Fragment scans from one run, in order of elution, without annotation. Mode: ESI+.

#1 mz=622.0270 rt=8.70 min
m/z,intensidade
622.0314,100
289.0038,18
125.1290,18
577.9644,16
323.8636,15
401.1327,14
308.9460,14
382.7720,14
581.4572,14
308.8354,12
592.3614,12
285.9519,11
272.9366,11
331.9774,11
607.3436,9
287.9400,9
447.2803,9
173.1584,9
456.0327,9
454.7229,8
455.9679,8
601.4899,8

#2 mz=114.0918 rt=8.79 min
m/z,intensidade
114.0907,100
113.0746,23
114.0543,9
114.1183,7

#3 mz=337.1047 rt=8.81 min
m/z,intensidade
337.1069,100
109.9698,9
240.8535,8
182.9904,8
132.9884,6
335.0336,5
167.0350,4
172.0677,2
279.3468,2

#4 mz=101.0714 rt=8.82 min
m/z,intensidade
101.0717,100

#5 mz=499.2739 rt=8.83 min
m/z,intensidade
499.2762,100
225.1471,11
400.7936,9
115.1123,9
403.7862,8
497.2645,7
228.0979,7
497.3857,7
497.0239,6
390.8543,4
300.9776,3
399.1490,2

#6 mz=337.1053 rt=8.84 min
m/z,intensidade
337.1047,100
214.0947,13
181.1916,11
294.8926,10
301.2776,9
319.9339,8
315.8614,8
311.1255,5

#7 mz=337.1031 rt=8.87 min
m/z,intensidade
335.1732,100
212.1084,98
125.0165,90
335.1056,70
321.2242,62
237.1600,54

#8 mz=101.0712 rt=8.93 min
m/z,intensidade
101.0703,100
83.0907,12

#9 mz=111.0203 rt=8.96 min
m/z,intensidade
97.0117,100

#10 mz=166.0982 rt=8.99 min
m/z,intensidade
166.0966,100
124.0848,29

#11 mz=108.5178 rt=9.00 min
m/z,intensidade
108.5165,100
99.5112,94
94.0613,72

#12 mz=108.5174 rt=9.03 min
m/z,intensidade
108.5163,100
100.2851,34

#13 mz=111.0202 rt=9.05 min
m/z,intensidade
100.0136,100
109.0163,98

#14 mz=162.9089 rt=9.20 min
m/z,intensidade
134.9640,100
114.9563,78
162.9113,74
116.9624,17

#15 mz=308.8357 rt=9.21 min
m/z,intensidade
173.1552,100
307.1523,80
154.1194,74
176.9701,72
277.1240,67
231.8933,62
307.1895,57
233.1174,52
286.0594,46
279.9045,44
283.0550,44
177.1729,43
306.2659,36
287.0240,12

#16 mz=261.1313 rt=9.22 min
m/z,intensidade
220.1074,100
185.1002,83
178.0913,64
160.0506,59
228.8993,57
242.8724,46
237.8840,41
220.1433,28

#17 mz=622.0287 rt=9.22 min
m/z,intensidade
622.0358,100
208.1096,21
306.1005,18
351.1803,16
601.4993,13
274.1657,13
311.8418,13
190.9074,13
475.5813,13
614.3402,12
475.9903,12
191.9791,12
539.9985,12
596.9897,11
619.5995,11
517.9485,11
196.0566,10
415.9718,9
209.9135,9
290.8141,7
366.2400,4

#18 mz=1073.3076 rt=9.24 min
m/z,intensidade
299.0616,100
355.0696,69
371.1042,54
429.0931,43
359.0307,33
356.0642,24
357.0709,22
446.1142,19
281.0507,17
300.0764,17
372.1029,17
373.0799,17
503.1069,16
447.1222,15
326.9648,15
267.1763,14
430.1356,13
389.9652,12
1073.3042,12
413.0630,12
430.1035,12
479.3475,11

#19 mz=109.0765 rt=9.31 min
m/z,intensidade
109.0762,100
88.0080,27

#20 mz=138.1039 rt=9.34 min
m/z,intensidade
138.1066,100
119.9629,20

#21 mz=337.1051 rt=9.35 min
m/z,intensidade
337.1052,100
321.3125,7
290.1060,6
320.1556,6
131.0011,5
293.1676,5
235.1669,4
169.0468,4
303.1012,4
280.9687,4
311.9811,4
134.0938,4
107.9621,1

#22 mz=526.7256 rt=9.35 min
m/z,intensidade
190.9021,100
456.8356,26
318.9971,25
188.0443,25
384.7494,22
209.8845,20
188.9077,19
301.0121,19
190.9657,18
325.0084,17
303.9991,14
192.9141,13
293.6813,7
210.9105,6
437.7913,5

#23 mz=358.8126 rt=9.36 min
m/z,intensidade
190.9003,100
320.8717,85
228.0907,77
324.2877,65
82.9435,62
357.2321,62
357.1861,58
263.1666,57
231.9221,52
296.2151,48
191.0635,46
357.1432,43
163.0694,19

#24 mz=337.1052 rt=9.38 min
m/z,intensidade
337.1028,100
335.1813,20
322.3194,13
193.0821,11
90.9787,10
319.2761,9

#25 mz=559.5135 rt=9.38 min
m/z,intensidade
559.5140,100
436.3590,15
195.0374,14
350.0170,11
366.9129,10
542.4974,10
367.0231,9
380.7295,9
342.7680,9
353.8018,8
497.6919,8
403.7493,8
536.9681,6
527.3134,4
448.1953,4
235.9127,3

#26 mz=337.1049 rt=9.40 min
m/z,intensidade
337.1047,100
180.8814,11
190.8950,10
321.2685,8
319.2736,7
295.1034,7
303.0491,7
335.2154,6
307.1385,6
253.0822,5
335.1273,5
252.8352,4
333.1928,4
127.9830,2

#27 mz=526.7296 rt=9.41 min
m/z,intensidade
190.9012,100
191.9025,49
524.4589,30
357.9206,29
358.1597,28
359.8128,26
208.9165,25
192.9025,23
317.0735,23
358.0988,23
487.9637,23
178.8825,22
242.8443,21
216.9305,20
338.7463,19
175.1328,17
508.9500,17
460.9926,17
384.7211,17
504.9940,15
384.9583,14
464.7193,14

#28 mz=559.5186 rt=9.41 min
m/z,intensidade
559.5156,100
284.8987,17
211.1272,16
381.2381,16
494.9907,13
223.8795,12
410.9707,10
222.0349,9
544.4935,9
342.7765,8
190.9031,8
113.0681,4
557.4650,4

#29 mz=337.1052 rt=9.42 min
m/z,intensidade
337.1041,100
143.1078,16
222.9725,12
319.2809,11
321.1849,10
179.1045,9
291.1987,9
206.0868,9
225.0983,8
87.0399,8
335.1374,6

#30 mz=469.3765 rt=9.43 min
m/z,intensidade
469.3796,100
190.9711,26
381.7917,25
82.9533,24
299.2994,20
408.9818,20
315.8261,19
379.8228,18
467.4057,17
301.8942,16
175.0070,14
288.1850,13
464.6795,12
235.1085,12
322.9693,5
190.9056,5

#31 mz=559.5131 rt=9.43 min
m/z,intensidade
196.8587,100
140.9758,87
299.9596,84
284.8132,74
325.1579,71
352.8019,62
392.7720,60
557.0158,57
286.8420,56
265.0240,54
353.7965,54
444.8971,47
222.8951,45
224.0583,44
358.0745,44
350.8430,43
386.7376,43
331.1902,40
373.0945,39
557.5153,34

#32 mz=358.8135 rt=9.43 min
m/z,intensidade
191.9021,100
190.8983,97
97.0144,84
251.2316,82
357.2314,75
209.9154,74
313.2054,70
163.0699,66
193.1111,66
265.2586,61
132.0372,60
335.0958,59
183.0962,56
320.0468,54
315.1982,43
320.3794,35

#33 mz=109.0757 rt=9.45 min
m/z,intensidade
109.0756,100
108.0789,35

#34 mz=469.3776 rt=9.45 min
m/z,intensidade
469.3813,100
206.9661,12
187.0383,10
302.9626,10
329.1361,9
298.8640,8
329.0960,7
467.8405,7
467.3618,4

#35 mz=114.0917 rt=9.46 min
m/z,intensidade
114.0915,100
105.6283,2

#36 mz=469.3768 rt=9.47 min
m/z,intensidade
469.3770,100
452.3515,14
304.8314,12
218.9145,11
191.9099,11
284.8226,10
304.1284,9
398.9872,9
303.1262,9
399.1417,9
434.7485,8
425.2325,7
288.1750,6
299.9402,6
231.2420,4
402.8174,3
232.0168,3

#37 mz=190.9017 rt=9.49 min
m/z,intensidade
149.0798,100
139.0519,93
151.0947,90
190.8990,56

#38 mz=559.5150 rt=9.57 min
m/z,intensidade
559.5161,100
208.9105,13
159.9990,10
165.9263,9
395.9327,9
511.6246,9
510.8617,8
479.0392,8
392.9127,7
501.0162,7
506.0160,7
226.9559,7
337.1076,6
447.6881,5
394.8615,3

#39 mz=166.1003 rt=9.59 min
m/z,intensidade
166.0975,100
124.0859,39
150.0174,10

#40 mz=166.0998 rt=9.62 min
m/z,intensidade
166.0980,100
80.9529,26
164.1241,24
118.9543,20
124.0876,18
149.0705,12

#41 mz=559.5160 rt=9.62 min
m/z,intensidade
559.5159,100
115.9637,31
538.9988,24
223.8957,22
225.0401,18
256.0148,18
488.3537,16
394.0023,15
376.8194,15
303.1429,15
518.9786,12
204.9855,12
233.9120,9
463.0440,4

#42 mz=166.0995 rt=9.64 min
m/z,intensidade
166.1025,100
151.0942,20
107.0643,18
123.0569,13

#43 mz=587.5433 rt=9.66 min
m/z,intensidade
587.5436,100
165.8837,13
585.5256,10
254.8229,7
427.2166,7
420.9500,6
248.8617,6
474.3813,6
437.0652,6
352.9018,5
226.9527,5
333.9629,5
548.9771,4
202.0363,4
261.1158,4
523.2963,2
582.0381,2
579.1998,2
532.7006,1
523.9580,1

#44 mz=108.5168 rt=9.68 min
m/z,intensidade
108.0858,100
108.0421,39

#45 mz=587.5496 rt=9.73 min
m/z,intensidade
587.5497,100
530.9829,7
248.0015,6
294.0613,6
382.9666,6
585.5347,6
216.9248,6
174.9442,5
351.9427,5
356.9137,5
246.9803,5
272.8601,5
379.2419,5
440.9936,4
287.1447,4
185.0096,4
380.8184,4
254.8284,4
470.3920,4
245.1259,3
436.7404,3
429.1549,3

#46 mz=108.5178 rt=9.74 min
m/z,intensidade
108.0796,100

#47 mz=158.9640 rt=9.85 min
m/z,intensidade
90.9764,100
158.9609,33

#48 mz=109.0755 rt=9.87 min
m/z,intensidade
109.0751,100
109.1005,27

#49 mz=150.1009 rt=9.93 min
m/z,intensidade
109.0796,100
117.9739,90
116.9716,72
148.0847,62
134.0656,47

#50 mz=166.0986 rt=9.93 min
m/z,intensidade
124.0875,100
125.0812,34
83.0602,24

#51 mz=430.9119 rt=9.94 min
m/z,intensidade
226.9518,100
158.9659,23
294.9460,20
162.0511,15
306.9043,14
362.8607,13
429.2929,12
185.8951,12
385.2321,11
429.1485,11
314.8440,9

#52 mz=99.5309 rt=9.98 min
m/z,intensidade
88.0232,100
97.0279,66
79.0182,28
97.0098,20
98.0092,15
87.0048,12
79.0016,8
89.0205,4
92.9480,4
91.0295,4
82.0155,4
88.0455,4
92.9742,4
83.9967,4

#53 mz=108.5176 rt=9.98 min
m/z,intensidade
98.0150,100
90.9477,93
88.0232,55
89.9628,41
100.0147,34
88.0054,24
89.0067,22
97.0080,20
95.0126,18
77.9362,18
105.0134,16
87.0048,11
98.9584,9
103.1054,8
100.0699,7
102.0231,6

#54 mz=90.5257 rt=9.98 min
m/z,intensidade
88.0227,100
79.0171,26
87.0057,15
90.5254,8

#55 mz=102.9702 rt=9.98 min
m/z,intensidade
84.9596,100
102.9708,21
88.0237,18
79.0161,10
99.0247,7
97.0241,7
85.9544,3

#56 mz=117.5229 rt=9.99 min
m/z,intensidade
98.9583,100
100.9528,66
101.0000,34

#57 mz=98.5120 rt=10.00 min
m/z,intensidade
87.0040,100
88.0227,81
96.0084,50
95.0092,10
79.0184,8
77.9998,6
84.0190,6
97.0064,6
87.0243,5
90.9556,5
79.9349,4
92.9518,3
78.9866,3

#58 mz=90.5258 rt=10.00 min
m/z,intensidade
79.0174,100
88.0233,84

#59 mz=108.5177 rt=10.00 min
m/z,intensidade
87.0047,100
90.9477,79
96.0080,45
89.9629,37
86.0062,30
97.0286,20
100.0118,18
104.0354,17
95.0290,17
95.0113,15
98.0125,15
77.9984,14
87.9467,13
81.9362,13
99.0163,13
100.0275,12
106.0348,12
92.0599,5
98.9955,5

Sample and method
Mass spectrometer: maXis
Study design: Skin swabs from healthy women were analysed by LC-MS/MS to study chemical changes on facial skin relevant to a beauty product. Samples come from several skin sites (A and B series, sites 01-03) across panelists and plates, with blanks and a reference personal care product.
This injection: run type: pooled QC; method: C18 reverse phase, ESI positive, maXis
Project: Shiseido skin samples
Accession: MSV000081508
